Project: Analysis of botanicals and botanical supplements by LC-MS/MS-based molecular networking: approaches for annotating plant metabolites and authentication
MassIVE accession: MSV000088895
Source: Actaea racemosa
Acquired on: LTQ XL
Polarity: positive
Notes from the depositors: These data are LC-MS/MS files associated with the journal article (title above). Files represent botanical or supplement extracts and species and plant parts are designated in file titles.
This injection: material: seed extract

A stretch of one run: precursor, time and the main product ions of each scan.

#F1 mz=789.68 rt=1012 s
{"mz_values": [745.59, 771.57, 727.57, 667.65, 685.68, 571.53, 553.62, 729.67, 711.57, 703.68, 535.61], "intensity_values": [100, 96, 42, 18, 14, 12, 10, 7, 6, 5, 5]}

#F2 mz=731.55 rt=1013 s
{"mz_values": [671.62, 453.50, 435.55, 653.43, 713.65, 687.67, 417.58, 399.49, 381.47, 513.64, 627.61, 495.42, 617.59], "intensity_values": [100, 58, 39, 36, 20, 13, 13, 11, 7, 6, 6, 6, 4]}

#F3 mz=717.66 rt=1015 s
{"mz_values": [699.68, 657.53, 639.65, 658.66, 585.63, 717.68, 576.66, 700.69], "intensity_values": [100, 55, 13, 7, 6, 5, 5, 4]}

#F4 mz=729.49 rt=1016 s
{"mz_values": [669.69, 451.54, 685.70, 433.60, 651.59, 711.53, 511.42, 415.62, 625.67, 397.41, 493.10, 493.73, 615.58, 607.63, 693.63], "intensity_values": [100, 56, 45, 40, 33, 28, 18, 11, 11, 9, 8, 6, 6, 5, 4]}

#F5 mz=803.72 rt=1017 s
{"mz_values": [785.73, 759.69, 741.70, 585.48, 743.54, 699.53, 567.58, 717.58, 657.51, 681.52], "intensity_values": [100, 60, 37, 21, 21, 12, 12, 8, 7, 5]}

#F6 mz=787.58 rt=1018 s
{"mz_values": [743.57, 569.60, 683.55, 727.74, 701.68], "intensity_values": [100, 37, 25, 4, 4]}

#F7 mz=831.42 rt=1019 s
{"mz_values": [771.60, 813.58, 787.77, 753.53, 769.63, 795.60, 491.51, 413.49, 449.37, 527.55, 467.56, 709.30, 315.42, 727.69, 743.39, 725.77, 369.39, 704.79], "intensity_values": [100, 99, 34, 28, 24, 21, 19, 17, 16, 14, 10, 9, 9, 9, 8, 7, 7, 7]}

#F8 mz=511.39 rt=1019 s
{"mz_values": [451.45, 433.47, 493.43, 415.44, 397.48, 379.41], "intensity_values": [100, 40, 30, 12, 7, 6]}

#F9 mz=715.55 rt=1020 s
{"mz_values": [655.66, 697.58, 700.61, 685.58, 637.65, 682.59, 656.51, 625.56, 641.72], "intensity_values": [100, 39, 35, 15, 13, 12, 8, 7, 4]}

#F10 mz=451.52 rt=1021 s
{"mz_values": [433.48, 415.49, 393.34, 377.38, 379.38, 423.49, 391.43, 405.42, 291.44, 381.43, 397.54, 395.56], "intensity_values": [100, 23, 12, 11, 9, 8, 7, 6, 5, 5, 5, 4]}

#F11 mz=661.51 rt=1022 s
{"mz_values": [601.55, 451.47, 433.53, 511.43, 643.51, 469.48, 583.56, 493.51, 415.39, 529.41, 625.48, 547.41, 257.34, 395.42, 397.39, 353.46, 475.52, 349.40], "intensity_values": [100, 65, 50, 46, 28, 27, 23, 18, 17, 16, 11, 8, 8, 7, 6, 5, 5, 5]}

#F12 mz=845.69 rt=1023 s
{"mz_values": [785.54, 649.49, 347.29, 786.68, 709.59, 650.57, 365.23, 683.62, 827.74, 623.55, 801.85], "intensity_values": [100, 44, 27, 24, 24, 10, 9, 8, 8, 7, 6]}

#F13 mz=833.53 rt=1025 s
{"mz_values": [773.65, 815.68, 755.71, 737.83, 787.78, 771.49], "intensity_values": [100, 24, 11, 8, 5, 5]}

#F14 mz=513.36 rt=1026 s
{"mz_values": [453.42, 435.49, 495.39, 399.41, 417.58, 381.43], "intensity_values": [100, 90, 59, 17, 13, 9]}

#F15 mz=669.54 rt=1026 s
{"mz_values": [625.58, 433.41, 451.44, 651.52, 415.45], "intensity_values": [100, 58, 25, 12, 5]}

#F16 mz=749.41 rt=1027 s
{"mz_values": [671.52, 689.62, 435.45, 688.78, 453.48, 653.68, 731.00, 731.73, 417.63, 670.68, 512.61, 399.49, 452.52, 617.61, 253.16, 652.80, 271.41, 495.61], "intensity_values": [100, 88, 84, 77, 57, 45, 37, 33, 22, 19, 18, 17, 16, 15, 9, 9, 9, 9]}

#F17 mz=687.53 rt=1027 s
{"mz_values": [451.49, 469.46, 669.57, 643.46, 433.45, 415.42, 397.35, 651.49, 381.43, 379.38, 615.62, 537.67, 547.43, 625.66, 311.09, 657.62, 391.36, 411.48], "intensity_values": [100, 69, 63, 53, 49, 15, 13, 11, 11, 9, 8, 8, 7, 7, 5, 5, 5, 5]}

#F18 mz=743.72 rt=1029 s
{"mz_values": [525.41, 699.58, 639.64, 725.57, 683.57], "intensity_values": [100, 91, 13, 6, 5]}

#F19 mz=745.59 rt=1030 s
{"mz_values": [701.58, 685.63, 727.57, 527.62, 641.64, 509.54], "intensity_values": [100, 12, 12, 11, 7, 6]}

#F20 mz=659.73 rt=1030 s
{"mz_values": [641.57, 543.40, 659.65, 623.63, 509.56, 527.57, 642.63, 544.44, 599.57, 491.60, 449.39, 601.65, 545.35, 395.50, 587.86], "intensity_values": [100, 38, 29, 19, 16, 14, 13, 11, 9, 7, 7, 5, 5, 5, 4]}

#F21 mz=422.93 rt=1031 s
{"mz_values": [405.39, 392.48, 402.37, 386.53, 404.06, 349.56, 370.30, 309.64, 414.25, 365.39, 293.27, 279.36, 307.27, 321.26, 202.88, 347.34, 333.20, 267.28], "intensity_values": [100, 72, 55, 50, 40, 38, 31, 25, 25, 20, 20, 17, 16, 15, 15, 14, 12, 11]}

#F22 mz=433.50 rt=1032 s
{"mz_values": [415.45, 361.41, 319.34, 335.54, 377.31, 363.36, 331.39, 397.54, 387.50, 317.33, 405.49, 345.37, 291.34, 359.46, 307.30, 347.20, 251.28, 343.40], "intensity_values": [100, 16, 15, 14, 13, 12, 12, 11, 11, 10, 10, 10, 10, 10, 10, 9, 8, 7]}

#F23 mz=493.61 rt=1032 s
{"mz_values": [433.48, 415.46, 475.35, 379.42, 361.45, 335.40, 317.17], "intensity_values": [100, 25, 22, 9, 7, 6, 4]}

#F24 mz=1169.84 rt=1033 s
{"mz_values": [787.65, 788.92, 743.77, 701.88, 1139.96, 884.30, 569.70, 400.28, 359.43], "intensity_values": [100, 38, 14, 8, 7, 7, 5, 4, 4]}

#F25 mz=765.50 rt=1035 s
{"mz_values": [451.57, 529.45, 747.67, 469.55, 705.64, 687.54, 433.35, 415.40, 511.61, 547.72, 493.53, 475.89, 487.44, 669.45, 381.66, 397.47, 597.40, 553.77], "intensity_values": [100, 88, 77, 53, 44, 41, 33, 19, 15, 12, 11, 11, 9, 9, 9, 9, 9, 7]}

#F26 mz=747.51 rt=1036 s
{"mz_values": [687.57, 451.44, 433.50, 511.60, 729.53, 669.61, 703.77, 529.58, 493.52, 469.36, 711.49, 415.52, 643.62, 702.54, 510.96, 651.48, 397.54, 377.47], "intensity_values": [100, 44, 39, 38, 33, 28, 24, 23, 22, 15, 12, 10, 7, 7, 6, 6, 6, 5]}

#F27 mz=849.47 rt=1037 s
{"mz_values": [831.58, 743.59, 347.37, 805.51, 789.61, 715.71, 763.29, 771.59, 761.71, 809.34, 643.46, 657.64, 741.56, 777.70, 305.33, 656.14, 641.48, 813.75], "intensity_values": [100, 38, 26, 26, 25, 22, 21, 20, 18, 17, 16, 13, 12, 12, 12, 12, 12, 12]}

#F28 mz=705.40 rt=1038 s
{"mz_values": [687.65, 469.39, 686.66, 451.46, 487.51, 644.59, 433.62, 415.20, 669.46, 645.71, 379.43, 413.47, 633.55, 337.23, 399.34, 661.48, 646.71, 397.46], "intensity_values": [100, 37, 34, 26, 18, 18, 17, 15, 15, 14, 13, 12, 10, 9, 9, 9, 8, 6]}

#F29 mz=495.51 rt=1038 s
{"mz_values": [435.44, 417.40, 477.57, 381.39, 363.34, 437.50], "intensity_values": [100, 26, 16, 10, 5, 4]}

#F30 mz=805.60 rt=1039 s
{"mz_values": [787.65, 761.68, 743.62, 701.60, 745.61, 587.69, 569.45, 725.73, 689.56, 769.67], "intensity_values": [100, 88, 57, 14, 14, 10, 8, 7, 6, 5]}

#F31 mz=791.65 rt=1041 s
{"mz_values": [747.61, 687.66, 731.64, 773.64, 729.66, 573.61, 555.63, 686.77, 705.67, 745.69], "intensity_values": [100, 22, 12, 12, 9, 6, 5, 4, 4, 4]}

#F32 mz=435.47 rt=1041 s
{"mz_values": [417.42, 379.48, 365.50, 337.52, 407.64, 399.41, 239.25, 363.53, 361.43, 347.39, 319.22, 291.35, 311.34, 389.46, 351.20, 349.48, 309.30, 377.36], "intensity_values": [100, 14, 12, 11, 11, 10, 10, 10, 9, 8, 7, 7, 7, 7, 6, 6, 6, 6]}

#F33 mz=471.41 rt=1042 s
{"mz_values": [453.47, 435.49, 385.30, 281.22, 367.24, 399.48, 299.27, 381.42], "intensity_values": [100, 31, 12, 11, 10, 9, 9, 8]}

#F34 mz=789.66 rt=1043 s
{"mz_values": [745.58, 685.73, 729.68, 553.58, 770.66, 771.63, 571.64], "intensity_values": [100, 35, 12, 8, 8, 5, 5]}

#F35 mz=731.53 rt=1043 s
{"mz_values": [671.48, 687.54, 435.53, 672.60, 713.72, 453.51, 653.55, 495.56, 417.54, 381.49, 617.54, 477.45, 627.63, 513.53, 399.50, 494.95, 219.12, 609.69], "intensity_values": [100, 75, 71, 59, 58, 50, 42, 34, 24, 22, 21, 19, 12, 12, 12, 10, 10, 8]}

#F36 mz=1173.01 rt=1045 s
{"mz_values": [789.70, 790.75, 787.61, 788.79], "intensity_values": [100, 23, 19, 17]}

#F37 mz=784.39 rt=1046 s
{"mz_values": [766.23, 740.61, 661.03, 681.05, 724.62, 638.09, 488.22, 726.68, 685.16, 377.32, 542.00, 777.76, 527.75, 566.65, 668.46, 746.57, 680.41, 626.57], "intensity_values": [100, 55, 41, 29, 29, 26, 25, 24, 18, 17, 12, 9, 8, 7, 7, 6, 5, 5]}

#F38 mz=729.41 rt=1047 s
{"mz_values": [669.53, 685.69, 711.51, 651.58, 433.53, 451.57, 493.46, 511.51, 415.47, 625.56, 475.46, 397.42, 615.44, 607.53, 667.62, 670.63, 693.59, 712.26], "intensity_values": [100, 87, 79, 47, 30, 25, 20, 19, 16, 13, 10, 10, 10, 8, 8, 7, 6, 4]}

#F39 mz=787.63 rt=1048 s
{"mz_values": [743.63, 769.59, 683.61, 727.60, 569.56, 725.66, 551.54], "intensity_values": [100, 59, 37, 25, 15, 14, 4]}

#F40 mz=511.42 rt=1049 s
{"mz_values": [451.45, 433.54, 493.34, 415.54, 397.30, 379.39, 405.47, 255.28, 335.31, 285.32, 377.47, 361.42, 483.47], "intensity_values": [100, 62, 59, 19, 13, 12, 6, 5, 5, 5, 5, 5, 4]}

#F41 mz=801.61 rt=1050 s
{"mz_values": [757.64, 583.53, 697.57, 715.53], "intensity_values": [100, 62, 13, 6]}

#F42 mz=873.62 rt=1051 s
{"mz_values": [569.61, 829.62, 785.59, 767.64, 725.53, 769.61, 509.56, 813.69, 787.73, 855.51, 811.47, 707.74, 743.60, 551.54, 665.72], "intensity_values": [100, 95, 65, 31, 29, 16, 13, 10, 8, 7, 6, 6, 6, 5, 5]}

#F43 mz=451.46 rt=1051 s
{"mz_values": [433.44, 415.48, 405.47, 379.42, 377.31, 423.65, 335.44, 381.52, 363.42, 337.41], "intensity_values": [100, 17, 11, 11, 9, 7, 7, 6, 5, 4]}

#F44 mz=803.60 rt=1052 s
{"mz_values": [759.52, 785.54, 585.58, 741.60, 699.62, 567.60, 743.59, 717.64], "intensity_values": [100, 42, 24, 23, 13, 9, 7, 5]}

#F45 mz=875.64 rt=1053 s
{"mz_values": [831.61, 787.76, 571.63, 769.69, 771.63, 727.74, 570.65, 569.62, 789.49, 553.46, 857.77, 745.74, 813.48, 726.95, 815.52, 857.00, 667.77], "intensity_values": [100, 63, 31, 24, 22, 17, 17, 14, 12, 11, 8, 7, 6, 6, 5, 5, 4]}

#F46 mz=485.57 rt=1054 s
{"mz_values": [467.39, 449.43, 395.29, 431.49, 413.32, 377.36, 259.31], "intensity_values": [100, 36, 16, 12, 11, 6, 5]}

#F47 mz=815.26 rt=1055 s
{"mz_values": [755.63, 771.60, 451.59, 711.59, 737.73, 433.50, 727.67, 693.61, 415.53, 797.60, 796.67, 709.45, 783.94, 701.76], "intensity_values": [100, 33, 28, 22, 20, 15, 11, 11, 10, 10, 7, 4, 4, 4]}

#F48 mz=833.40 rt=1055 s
{"mz_values": [773.50, 815.64, 745.65, 789.69, 815.04, 739.40, 833.55, 790.69, 451.64, 433.52, 791.75, 613.43, 771.75, 655.64, 747.64, 321.05, 415.62, 493.64], "intensity_values": [100, 65, 17, 17, 14, 13, 11, 9, 9, 9, 8, 8, 8, 7, 7, 6, 6, 6]}

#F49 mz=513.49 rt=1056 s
{"mz_values": [453.51, 435.45, 495.40, 417.54, 399.46, 381.48, 477.40, 407.47, 485.48, 395.36], "intensity_values": [100, 91, 81, 23, 19, 14, 8, 5, 5, 5]}

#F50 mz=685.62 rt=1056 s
{"mz_values": [625.51, 641.62, 449.48, 667.54, 467.55, 431.48, 626.53, 595.56], "intensity_values": [100, 67, 20, 16, 13, 8, 5, 5]}

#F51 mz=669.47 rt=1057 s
{"mz_values": [625.49, 433.37, 451.45, 415.53, 651.56, 565.65, 599.55, 583.63, 607.43, 641.59, 325.40], "intensity_values": [100, 62, 46, 13, 6, 5, 5, 5, 5, 5, 4]}

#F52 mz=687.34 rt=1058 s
{"mz_values": [669.56, 643.57, 451.49, 469.50, 626.64, 627.70, 433.42, 642.48, 415.49, 625.76, 379.47, 668.44, 393.47, 597.51, 405.60, 321.32, 237.27, 651.71], "intensity_values": [100, 100, 98, 87, 75, 50, 42, 18, 16, 16, 15, 11, 10, 9, 9, 8, 8, 8]}

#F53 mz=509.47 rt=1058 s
{"mz_values": [449.42, 431.33, 491.54, 395.43, 453.40, 413.33, 481.30, 467.52, 377.38, 375.47, 331.62, 473.47], "intensity_values": [100, 46, 41, 17, 15, 8, 8, 7, 7, 6, 4, 4]}

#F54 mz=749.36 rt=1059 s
{"mz_values": [689.51, 512.51, 453.49, 730.63, 452.58, 688.43, 731.45, 435.62, 670.94, 434.28, 608.49, 653.41, 671.58, 705.70, 663.71, 451.93, 511.31, 437.24], "intensity_values": [100, 65, 57, 56, 50, 48, 45, 42, 41, 41, 38, 36, 33, 27, 26, 25, 22, 21]}

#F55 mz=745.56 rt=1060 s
{"mz_values": [701.59, 685.67, 727.68, 709.54, 641.57, 509.46, 449.65, 527.55, 683.62, 431.47, 667.60, 659.76, 745.79, 467.58], "intensity_values": [100, 42, 40, 13, 12, 11, 11, 10, 10, 7, 7, 5, 5, 4]}

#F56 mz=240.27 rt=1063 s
{"mz_values": [108.91, 183.11, 94.87, 164.97, 80.90, 82.90, 240.19, 123.06, 170.19, 84.81, 212.26, 184.05, 222.32, 194.21, 98.81, 155.16, 195.09], "intensity_values": [100, 85, 59, 34, 25, 22, 20, 20, 15, 12, 12, 9, 8, 6, 6, 5, 4]}

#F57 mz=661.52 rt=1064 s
{"mz_values": [643.62, 601.53, 469.55, 451.26, 433.41, 273.34, 583.48], "intensity_values": [100, 18, 16, 14, 7, 6, 4]}

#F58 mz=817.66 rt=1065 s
{"mz_values": [757.61, 799.74, 435.52, 773.63, 417.41, 453.60, 739.60, 713.49, 477.73, 701.89, 758.95, 495.70, 729.43, 599.70, 699.79, 365.25, 693.74, 731.50], "intensity_values": [100, 60, 38, 37, 30, 28, 28, 22, 14, 13, 11, 11, 10, 10, 10, 9, 9, 8]}

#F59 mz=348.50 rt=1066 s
{"mz_values": [256.24, 228.30, 118.92, 230.34, 305.23, 240.30, 257.30, 330.43, 116.92], "intensity_values": [100, 81, 51, 18, 9, 6, 5, 5, 4]}

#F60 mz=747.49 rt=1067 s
{"mz_values": [687.57, 703.71, 729.42, 433.55, 451.54, 669.53, 493.51, 469.57, 529.55, 397.35, 379.43, 685.64, 415.46, 651.52, 711.40, 643.70, 511.52, 377.35], "intensity_values": [100, 61, 58, 58, 52, 44, 29, 24, 19, 19, 19, 17, 16, 14, 13, 12, 12, 9]}

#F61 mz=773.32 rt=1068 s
{"mz_values": [729.57, 451.62, 755.58, 741.69, 433.47, 728.56, 669.63, 668.82, 713.71, 754.29, 685.67, 450.75, 469.28, 722.57, 604.93, 711.89, 281.23, 345.27], "intensity_values": [100, 56, 47, 42, 30, 27, 18, 10, 10, 10, 9, 8, 8, 7, 7, 7, 5, 5]}

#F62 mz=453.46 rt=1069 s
{"mz_values": [435.51, 417.55, 238.26, 407.43, 381.51, 379.42, 295.33, 377.43, 351.50], "intensity_values": [100, 24, 18, 10, 5, 5, 5, 4, 4]}

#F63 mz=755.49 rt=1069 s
{"mz_values": [711.61, 667.64, 433.46, 451.51, 737.51, 415.49], "intensity_values": [100, 36, 28, 16, 11, 10]}

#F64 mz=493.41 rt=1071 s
{"mz_values": [433.58, 415.50, 475.47, 379.39], "intensity_values": [100, 20, 17, 8]}

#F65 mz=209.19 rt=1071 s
{"mz_values": [152.98, 181.19, 124.91, 134.97, 167.09, 106.97, 92.89, 110.95, 191.10], "intensity_values": [100, 18, 16, 13, 9, 8, 5, 5, 4]}

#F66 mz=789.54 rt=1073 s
{"mz_values": [745.59, 771.55, 727.56, 685.64, 729.70, 571.53, 467.54, 451.53, 553.52], "intensity_values": [100, 33, 18, 16, 15, 6, 6, 6, 5]}

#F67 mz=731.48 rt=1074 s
{"mz_values": [671.60, 435.52, 713.63, 417.42, 453.56, 653.38, 687.76, 477.52, 495.60, 513.52, 627.50, 434.75, 673.07], "intensity_values": [100, 38, 37, 22, 14, 12, 10, 10, 10, 8, 5, 5, 4]}

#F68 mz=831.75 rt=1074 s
{"mz_values": [787.63, 743.70, 509.51, 813.58, 527.43, 683.73, 789.67, 727.54, 745.25, 771.56, 788.69, 769.62], "intensity_values": [100, 62, 38, 32, 16, 12, 9, 8, 7, 5, 5, 4]}

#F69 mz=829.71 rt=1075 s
{"mz_values": [785.67, 525.55, 741.67, 811.66, 681.59, 699.68, 507.53, 725.58, 816.28, 621.67], "intensity_values": [100, 68, 53, 17, 12, 8, 5, 5, 4, 4]}

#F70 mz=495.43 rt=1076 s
{"mz_values": [435.51, 417.47, 477.38, 381.50, 363.37, 437.49, 399.48], "intensity_values": [100, 27, 16, 8, 7, 5, 5]}

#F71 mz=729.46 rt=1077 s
{"mz_values": [711.52, 669.51, 685.59, 651.60, 433.46, 493.55, 451.45, 415.40, 511.57, 475.50, 625.55, 397.47, 667.56, 607.56, 379.46, 643.53, 565.49, 309.36], "intensity_values": [100, 96, 58, 42, 36, 33, 33, 27, 18, 15, 11, 10, 9, 7, 6, 5, 5, 4]}

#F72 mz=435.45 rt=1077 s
{"mz_values": [417.38, 379.34, 363.43, 407.47, 399.51, 365.36, 389.48, 319.33, 361.35, 337.45, 347.27, 239.17, 345.52, 321.37, 293.25, 311.27, 349.29, 393.33], "intensity_values": [100, 16, 13, 12, 12, 11, 10, 10, 10, 10, 10, 9, 7, 7, 6, 6, 6, 6]}

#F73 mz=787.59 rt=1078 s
{"mz_values": [743.61, 769.59, 725.72, 569.56, 683.54, 727.58, 551.52, 665.68, 509.58, 709.69], "intensity_values": [100, 74, 62, 40, 26, 20, 16, 16, 5, 4]}

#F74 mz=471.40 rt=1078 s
{"mz_values": [453.53, 435.49, 399.41, 381.39], "intensity_values": [100, 25, 11, 7]}
